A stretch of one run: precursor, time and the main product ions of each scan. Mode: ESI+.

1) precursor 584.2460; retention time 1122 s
433.162	999
539.172	215
435.148	114
434.143	73

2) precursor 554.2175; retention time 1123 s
537.244	999
536.383	283
509.355	261
491.376	224
433.230	167
494.209	113
535.402	66
518.272	55
496.183	54
449.306	46

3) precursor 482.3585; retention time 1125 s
104.075	999
421.210	450
465.395	202
464.266	135
167.902	37
437.370	35
423.276	30
184.048	29
419.368	28
361.181	24

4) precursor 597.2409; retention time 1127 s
536.326	999
579.478	621
537.318	599
552.407	561
456.451	499
551.535	422
578.470	335
515.287	311
533.495	297
523.335	272

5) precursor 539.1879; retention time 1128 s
377.090	999
321.027	784
147.020	202
483.127	150
184.073	137
539.182	101
165.030	83
149.044	78
379.094	70
300.059	66

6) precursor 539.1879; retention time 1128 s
377.033	999
433.113	524
483.129	476
522.153	145
379.152	89
378.114	75
521.541	67
506.094	65
435.226	59
482.272	35

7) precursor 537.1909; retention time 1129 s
378.093	999
521.143	952
434.175	698
377.067	558
482.149	519
505.120	359
433.159	213
520.455	173
481.190	149
283.036	124

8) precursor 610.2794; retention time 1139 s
355.068	999
285.008	321
221.083	283
299.061	184
149.044	182
281.050	133
239.094	127
400.983	104
415.034	87
418.993	69

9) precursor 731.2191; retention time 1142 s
195.035	999
184.072	499
116.967	362
185.076	68
110.877	56
695.532	55
504.724	53
475.017	51
564.621	49
665.250	49

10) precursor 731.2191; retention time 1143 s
194.940	999
713.616	163
712.699	160
184.029	132
671.406	90
633.597	73
699.472	73
687.407	69
632.595	50
655.406	49

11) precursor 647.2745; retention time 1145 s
629.460	999
587.395	714
184.066	549
628.652	410
588.430	298
611.371	270
630.389	267
612.518	165
584.403	155
548.922	141

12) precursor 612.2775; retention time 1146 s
357.068	999
355.045	574
356.055	283
567.421	240
549.493	156
595.402	141
594.645	102
370.998	88
579.208	79
373.140	71

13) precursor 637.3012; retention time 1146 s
581.240	999
525.178	450
393.085	170
637.303	114
337.023	81
469.116	60
184.072	23

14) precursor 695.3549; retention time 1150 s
184.072	999
610.321	186
185.076	108
525.153	50
567.842	50
187.207	45
579.905	44
344.003	44
364.079	44
440.453	43

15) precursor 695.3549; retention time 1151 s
677.671	999
184.028	767
676.834	663
635.415	557
597.623	534
662.448	473
610.342	439
607.472	352
663.576	315
551.575	294

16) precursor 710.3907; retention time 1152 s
692.505	999
525.409	611
665.539	491
623.423	441
693.558	385
652.627	314
678.461	269
570.432	259
647.667	253
612.707	202

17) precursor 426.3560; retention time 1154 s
367.291	999
381.315	793
408.260	323
363.316	251
409.266	235
297.150	199
265.322	189
283.206	156
269.140	137
311.241	120

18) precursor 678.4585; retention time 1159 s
184.072	999
185.097	192
189.938	62
493.385	61
291.231	56
482.764	56
133.086	55
475.367	54
135.137	52
507.279	51

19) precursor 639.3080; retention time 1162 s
583.246	999
582.243	282
639.307	280
527.184	175
526.181	94
184.072	89

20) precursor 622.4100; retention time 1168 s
578.419	999
185.097	873
187.093	708
186.101	364
184.072	200
622.413	132
577.419	110
135.080	63
576.418	37
136.083	21

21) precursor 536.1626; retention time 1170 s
184.072	999
299.060	829
281.050	590
149.044	585
104.107	420
344.975	303
167.054	120
415.035	110
359.027	107
221.083	95

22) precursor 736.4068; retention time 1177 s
183.975	999
718.355	795
637.320	751
551.508	411
719.270	342
185.021	272
638.438	186
673.505	123
701.635	90
676.566	86

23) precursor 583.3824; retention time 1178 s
219.173	999
527.183	346
395.090	90
526.181	80
394.088	78
471.120	60
339.027	59
338.026	58
337.023	42
163.111	36

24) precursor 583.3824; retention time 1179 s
219.101	999
527.185	450
526.218	120
510.198	26
454.193	20

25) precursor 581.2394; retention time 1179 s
581.241	999
525.178	719
393.085	271
337.023	139
469.116	130
526.182	121
239.046	32
147.116	27
394.089	25
295.109	20

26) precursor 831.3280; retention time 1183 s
195.035	999
184.072	645
116.968	336
231.856	56
261.186	54
93.009	50
105.986	49
364.236	47
621.466	45
239.147	45

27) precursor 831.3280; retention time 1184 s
195.010	999
812.614	196
813.699	178
646.718	165
645.705	118
771.676	57
743.624	37
184.055	36
732.483	36
689.642	34

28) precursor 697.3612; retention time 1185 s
637.338	999
599.508	111
679.399	106
512.427	80
638.161	71
659.438	59
573.641	47
653.515	35
680.523	26
612.273	25

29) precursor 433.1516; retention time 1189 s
335.208	999
377.096	669
320.974	252
279.099	220
271.185	120
215.099	79
322.880	59
415.372	45
223.037	42
244.958	37

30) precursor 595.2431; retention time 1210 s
577.406	999
535.467	733
497.491	478
578.445	468
550.480	395
449.467	376
576.713	365
539.380	306
519.331	241
349.416	240

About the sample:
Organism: Mus musculus
Mass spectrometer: LTQ Orbitrap Velos Pro
Material: lung
Time: 2 days
Method: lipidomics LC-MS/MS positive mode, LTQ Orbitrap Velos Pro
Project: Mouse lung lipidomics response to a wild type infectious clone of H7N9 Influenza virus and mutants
